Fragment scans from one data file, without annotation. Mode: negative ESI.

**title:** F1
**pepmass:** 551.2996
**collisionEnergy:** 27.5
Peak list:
61.988 (52%)
65.954 (58%)
66.012 (61%)
72.993 (100%)
90.912 (52%)
229.280 (67%)
306.298 (61%)
328.187 (58%)
334.379 (61%)
453.192 (88%)

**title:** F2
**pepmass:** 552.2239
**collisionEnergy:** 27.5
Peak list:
59.014 (100%)
131.175 (3%)
226.210 (3%)
429.208 (8%)

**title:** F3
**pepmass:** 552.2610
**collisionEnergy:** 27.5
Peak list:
58.932 (10%)
69.021 (100%)
193.051 (10%)
202.100 (13%)
317.885 (9%)
429.852 (14%)
519.275 (9%)
549.772 (11%)

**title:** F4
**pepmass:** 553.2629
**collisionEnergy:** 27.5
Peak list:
70.995 (3%)
87.078 (2%)
98.103 (2%)
99.926 (47%)
100.927 (2%)
100.934 (2%)
115.921 (23%)
116.929 (32%)
117.929 (2%)
136.962 (2%)
151.845 (1%)
343.742 (2%)
553.263 (100%)

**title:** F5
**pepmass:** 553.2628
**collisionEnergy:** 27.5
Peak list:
57.034 (1%)
61.988 (1%)
99.926 (62%)
100.926 (2%)
100.933 (2%)
115.921 (35%)
116.929 (51%)
117.929 (2%)
117.936 (1%)
183.946 (1%)
196.955 (1%)
211.979 (1%)
423.328 (4%)
509.277 (1%)
523.250 (2%)
535.250 (1%)
541.260 (1%)
549.231 (1%)
553.263 (100%)

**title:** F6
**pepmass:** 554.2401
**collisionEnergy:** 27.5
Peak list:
61.988 (100%)
69.048 (2%)
511.270 (2%)

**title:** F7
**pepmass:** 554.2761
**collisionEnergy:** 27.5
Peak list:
69.030 (60%)
69.034 (100%)
101.093 (20%)
328.056 (20%)
410.201 (23%)

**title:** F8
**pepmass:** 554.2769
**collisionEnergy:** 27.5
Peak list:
55.995 (1%)
59.011 (1%)
59.014 (10%)
61.988 (10%)
69.918 (1%)
70.883 (2%)
70.887 (2%)
78.959 (7%)
80.965 (2%)
99.045 (3%)
125.098 (1%)
242.080 (3%)
279.233 (100%)
280.236 (7%)
381.121 (1%)
421.093 (1%)
477.267 (7%)
504.311 (25%)
505.317 (2%)
511.269 (5%)
512.270 (2%)
522.682 (1%)
554.273 (3%)

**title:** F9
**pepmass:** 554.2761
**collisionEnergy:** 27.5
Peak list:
59.014 (79%)
70.947 (100%)
169.105 (40%)
206.897 (37%)
206.947 (36%)
511.270 (72%)

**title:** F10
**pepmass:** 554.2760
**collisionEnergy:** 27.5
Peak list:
59.014 (3%)
61.988 (5%)
85.030 (3%)
137.097 (5%)
174.019 (2%)
330.214 (3%)
511.270 (100%)
512.269 (14%)
554.276 (4%)

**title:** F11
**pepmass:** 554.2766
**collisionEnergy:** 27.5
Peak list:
59.014 (26%)
61.988 (71%)
69.011 (100%)
78.959 (18%)
118.058 (12%)
191.057 (16%)
277.218 (44%)
296.214 (12%)
502.293 (28%)
511.273 (15%)

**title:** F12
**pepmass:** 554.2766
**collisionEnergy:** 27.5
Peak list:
58.050 (28%)
59.014 (74%)
61.988 (100%)
71.014 (55%)
78.959 (69%)
83.050 (33%)
87.045 (79%)
152.996 (54%)
164.047 (30%)
179.056 (32%)
327.217 (35%)
357.264 (52%)
509.257 (48%)
511.271 (91%)

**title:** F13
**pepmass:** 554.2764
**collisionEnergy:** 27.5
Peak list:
61.988 (43%)
93.006 (28%)
250.824 (25%)
312.114 (28%)
335.734 (27%)
357.264 (100%)
511.268 (95%)
552.411 (28%)

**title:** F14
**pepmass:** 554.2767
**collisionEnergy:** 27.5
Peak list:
59.014 (25%)
69.048 (30%)
83.050 (3%)
86.955 (3%)
139.077 (61%)
153.867 (3%)
171.102 (3%)
202.171 (3%)
209.118 (100%)
210.121 (5%)
227.128 (12%)
359.379 (3%)
371.186 (5%)
494.264 (3%)
511.270 (12%)
524.695 (3%)

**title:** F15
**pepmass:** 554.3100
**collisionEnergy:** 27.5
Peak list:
61.988 (100%)
69.056 (4%)
69.060 (2%)
469.272 (1%)
469.332 (7%)
470.336 (5%)
554.310 (56%)

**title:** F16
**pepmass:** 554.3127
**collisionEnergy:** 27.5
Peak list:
61.988 (12%)
69.002 (15%)
69.006 (29%)
78.959 (7%)
191.190 (4%)
277.217 (100%)
278.222 (16%)
279.225 (8%)
346.174 (5%)
490.224 (5%)
502.294 (25%)

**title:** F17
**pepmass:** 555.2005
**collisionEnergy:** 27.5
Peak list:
59.014 (46%)
60.017 (6%)
61.988 (100%)
97.030 (5%)
117.930 (4%)
127.163 (4%)
142.055 (4%)
182.105 (5%)
226.234 (5%)
248.092 (4%)
338.682 (5%)
380.003 (5%)
427.789 (5%)
495.270 (6%)

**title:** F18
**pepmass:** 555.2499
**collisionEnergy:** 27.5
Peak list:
57.035 (1%)
59.014 (2%)
61.024 (1%)
74.962 (100%)
75.009 (3%)
90.864 (1%)
114.993 (6%)
138.069 (4%)
196.028 (3%)
333.258 (1%)
377.249 (11%)
399.228 (7%)
413.207 (2%)
431.218 (2%)
435.207 (12%)
436.209 (1%)
451.125 (1%)
453.237 (2%)
453.300 (16%)
454.306 (2%)
475.282 (10%)
511.261 (12%)
555.249 (31%)

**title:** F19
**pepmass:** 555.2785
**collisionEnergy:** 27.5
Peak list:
61.988 (14%)
99.926 (65%)
100.926 (2%)
100.934 (2%)
115.921 (39%)
116.929 (60%)
117.937 (2%)
177.100 (2%)
225.114 (2%)
316.316 (2%)
425.342 (4%)
455.353 (3%)
492.318 (20%)
525.259 (3%)
555.278 (100%)

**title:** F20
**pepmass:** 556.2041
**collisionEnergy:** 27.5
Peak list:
59.014 (1%)
61.988 (100%)
240.044 (1%)
255.067 (2%)
256.073 (2%)
270.091 (2%)
271.094 (2%)
302.114 (1%)
357.098 (1%)
358.104 (1%)

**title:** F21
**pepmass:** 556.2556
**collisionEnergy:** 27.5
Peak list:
59.014 (1%)
61.988 (100%)

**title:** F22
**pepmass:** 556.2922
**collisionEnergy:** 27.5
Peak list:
61.988 (46%)
78.959 (33%)
79.968 (7%)
224.068 (9%)
253.093 (12%)
277.218 (54%)
279.233 (100%)
280.235 (9%)
390.198 (8%)
414.500 (9%)
504.308 (71%)
505.310 (9%)
506.314 (8%)
513.285 (37%)

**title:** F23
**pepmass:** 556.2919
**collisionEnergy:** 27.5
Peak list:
61.988 (18%)
62.916 (12%)
69.040 (100%)
186.962 (9%)
221.892 (10%)
261.036 (10%)
425.760 (9%)
513.287 (31%)
523.546 (13%)

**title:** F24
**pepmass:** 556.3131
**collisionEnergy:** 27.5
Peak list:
59.014 (4%)
61.988 (1%)
71.014 (3%)
85.030 (1%)
89.025 (2%)
101.024 (2%)
113.025 (1%)
235.082 (2%)
253.093 (16%)
277.217 (100%)
278.220 (7%)
511.273 (1%)
513.280 (2%)

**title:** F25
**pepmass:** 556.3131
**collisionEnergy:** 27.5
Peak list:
59.014 (4%)
61.988 (1%)
70.064 (2%)
71.014 (4%)
78.959 (2%)
89.024 (2%)
101.025 (3%)
161.045 (1%)
235.083 (2%)
253.093 (14%)
277.217 (100%)
278.220 (7%)
279.233 (4%)
504.310 (2%)

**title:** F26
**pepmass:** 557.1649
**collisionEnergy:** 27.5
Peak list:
59.014 (6%)
71.014 (4%)
73.029 (1%)
85.030 (2%)
89.025 (3%)
97.030 (1%)
101.024 (4%)
107.088 (1%)
113.025 (3%)
121.030 (2%)
133.103 (2%)
135.082 (2%)
143.035 (1%)
153.092 (54%)
154.096 (2%)
161.046 (2%)
179.072 (1%)
191.056 (3%)
195.103 (1%)
197.082 (100%)
198.086 (4%)
209.045 (2%)
239.091 (1%)
299.114 (2%)
359.135 (50%)
360.138 (3%)
497.260 (1%)
557.161 (3%)

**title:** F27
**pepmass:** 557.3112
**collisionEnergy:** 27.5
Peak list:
171.139 (27%)
268.038 (4%)
269.082 (3%)
281.082 (6%)
293.083 (2%)
296.105 (2%)
297.076 (6%)
309.077 (21%)
310.083 (3%)
312.101 (2%)
323.092 (4%)
324.066 (3%)
324.101 (24%)
325.072 (10%)
325.108 (8%)
339.085 (3%)
339.124 (30%)
340.095 (5%)
340.131 (3%)
354.147 (17%)
355.119 (36%)
355.154 (3%)
356.123 (4%)
370.142 (12%)
385.166 (100%)
386.169 (7%)
467.318 (3%)
499.343 (10%)

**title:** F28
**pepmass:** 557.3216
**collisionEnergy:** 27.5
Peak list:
61.988 (100%)
255.234 (1%)
480.312 (1%)

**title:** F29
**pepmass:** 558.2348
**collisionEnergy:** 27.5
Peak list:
59.014 (27%)
61.988 (44%)
68.991 (100%)
115.998 (13%)
118.954 (12%)
369.782 (15%)
475.457 (13%)
521.469 (12%)

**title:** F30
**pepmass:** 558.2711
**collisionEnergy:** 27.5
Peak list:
59.014 (4%)
61.988 (100%)

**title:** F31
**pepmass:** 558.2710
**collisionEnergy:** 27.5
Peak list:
59.014 (12%)
61.988 (100%)
447.135 (1%)

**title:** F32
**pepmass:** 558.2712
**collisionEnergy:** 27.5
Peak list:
59.014 (16%)
61.988 (100%)
63.993 (1%)
470.098 (1%)

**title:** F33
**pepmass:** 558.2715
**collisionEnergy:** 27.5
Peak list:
61.988 (100%)
75.009 (6%)
78.959 (4%)
116.929 (5%)
166.078 (4%)
323.023 (4%)
361.899 (4%)

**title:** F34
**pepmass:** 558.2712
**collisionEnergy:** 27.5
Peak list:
61.988 (100%)

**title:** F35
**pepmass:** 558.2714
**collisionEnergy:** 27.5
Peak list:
59.014 (2%)
61.988 (100%)
75.009 (1%)

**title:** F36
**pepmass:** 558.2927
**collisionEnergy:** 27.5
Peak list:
57.034 (1%)
59.014 (5%)
61.988 (100%)
71.014 (1%)
72.993 (1%)
73.029 (1%)
78.959 (2%)
87.009 (1%)
89.024 (2%)
101.025 (1%)
113.025 (1%)
125.024 (1%)
149.023 (1%)
151.041 (1%)
152.997 (2%)
171.103 (1%)
172.105 (1%)
270.019 (1%)
330.236 (1%)

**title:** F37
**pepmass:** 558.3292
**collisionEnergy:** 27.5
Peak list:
59.014 (11%)
61.988 (27%)
78.959 (4%)
101.025 (3%)
121.110 (2%)
253.094 (13%)
279.233 (100%)
280.237 (5%)
281.248 (15%)
282.253 (3%)
408.273 (2%)
433.095 (3%)
479.160 (3%)
506.328 (4%)

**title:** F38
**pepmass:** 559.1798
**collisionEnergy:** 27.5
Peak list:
59.014 (3%)
71.014 (2%)
73.029 (1%)
89.025 (2%)
101.025 (1%)
113.024 (2%)
137.097 (4%)
155.108 (55%)
156.111 (2%)
161.046 (1%)
179.056 (1%)
181.087 (1%)
199.098 (100%)
200.101 (3%)
241.109 (3%)
343.141 (1%)
361.151 (32%)
362.155 (3%)
559.181 (3%)

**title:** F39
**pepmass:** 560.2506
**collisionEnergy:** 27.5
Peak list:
61.988 (100%)

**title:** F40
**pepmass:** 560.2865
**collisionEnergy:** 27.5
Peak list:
59.014 (11%)
61.988 (100%)
63.905 (1%)
69.033 (11%)
307.089 (1%)

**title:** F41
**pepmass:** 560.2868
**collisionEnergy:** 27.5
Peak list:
61.988 (100%)
65.014 (8%)
95.006 (2%)
288.741 (2%)
300.005 (2%)
462.860 (2%)
488.434 (2%)

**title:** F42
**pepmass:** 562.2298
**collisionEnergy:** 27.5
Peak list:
59.005 (44%)
59.014 (69%)
61.988 (81%)
90.052 (38%)
93.977 (37%)
148.054 (100%)
163.077 (91%)
213.776 (45%)
345.346 (43%)
374.892 (42%)
518.056 (42%)
527.096 (45%)
560.567 (43%)

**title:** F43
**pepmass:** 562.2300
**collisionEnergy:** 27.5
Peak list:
59.014 (35%)
61.988 (100%)
70.949 (51%)
125.025 (37%)
148.053 (44%)
163.076 (49%)
179.859 (34%)
317.178 (31%)
550.943 (31%)

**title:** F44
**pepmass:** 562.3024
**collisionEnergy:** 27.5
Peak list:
59.014 (1%)
61.988 (100%)
69.051 (2%)

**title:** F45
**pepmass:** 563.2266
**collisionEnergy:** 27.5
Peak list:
59.014 (25%)
61.988 (19%)
126.900 (11%)
206.899 (13%)
233.154 (100%)
329.064 (52%)
381.402 (12%)
393.315 (11%)
400.186 (12%)
403.257 (11%)
461.691 (12%)
516.355 (14%)
563.223 (72%)

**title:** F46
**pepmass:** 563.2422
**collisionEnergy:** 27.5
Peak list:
59.014 (5%)
61.988 (20%)
75.009 (74%)
78.959 (8%)
80.965 (1%)
121.030 (5%)
152.996 (3%)
229.291 (2%)
242.080 (5%)
255.031 (2%)
277.217 (100%)
278.221 (27%)
284.033 (2%)
404.203 (2%)
405.332 (2%)
502.295 (26%)
503.296 (12%)
518.624 (2%)
527.265 (12%)

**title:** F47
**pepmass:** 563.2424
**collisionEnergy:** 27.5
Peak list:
61.988 (47%)
85.030 (25%)
85.868 (16%)
109.067 (17%)
136.101 (18%)
174.172 (18%)
182.150 (17%)
226.886 (17%)
246.077 (17%)
341.177 (20%)
525.251 (25%)
527.264 (100%)
563.244 (81%)

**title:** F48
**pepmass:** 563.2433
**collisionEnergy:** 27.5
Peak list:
59.014 (96%)
61.988 (56%)
73.029 (31%)
150.032 (32%)
233.155 (98%)
260.753 (32%)
325.072 (35%)
329.065 (47%)
340.094 (52%)
355.118 (93%)
386.139 (50%)
401.161 (100%)

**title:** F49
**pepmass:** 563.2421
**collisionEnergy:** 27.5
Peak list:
54.973 (2%)
59.014 (4%)
61.988 (10%)
78.959 (13%)
81.949 (2%)
83.050 (2%)
85.967 (2%)
96.960 (8%)
125.098 (2%)
140.012 (2%)
153.067 (2%)
191.056 (5%)
196.037 (3%)
199.134 (13%)
200.138 (8%)
214.049 (2%)
255.030 (2%)
279.196 (3%)
280.200 (5%)
284.032 (4%)
343.032 (2%)
348.263 (3%)
365.269 (30%)
366.273 (100%)
367.276 (6%)
421.276 (4%)
527.267 (10%)
563.241 (6%)

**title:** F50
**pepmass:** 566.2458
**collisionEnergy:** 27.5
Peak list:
59.014 (7%)
61.988 (100%)
71.014 (5%)
85.030 (1%)
89.025 (4%)
101.024 (3%)
113.024 (1%)
131.035 (2%)
149.046 (1%)
191.056 (1%)
271.026 (1%)
272.028 (2%)
300.027 (3%)
301.031 (4%)
375.237 (2%)
507.281 (5%)

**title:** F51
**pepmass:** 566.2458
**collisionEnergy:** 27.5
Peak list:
59.014 (7%)
61.988 (100%)
71.014 (5%)
85.030 (1%)
89.025 (4%)
101.024 (3%)
113.024 (1%)
131.035 (2%)
149.046 (1%)
191.056 (1%)
271.026 (1%)
272.028 (2%)
300.027 (3%)
301.031 (4%)
375.237 (2%)
507.281 (5%)

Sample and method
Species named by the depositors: Schisandra chinensis
Acquired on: Q Exactive
Project: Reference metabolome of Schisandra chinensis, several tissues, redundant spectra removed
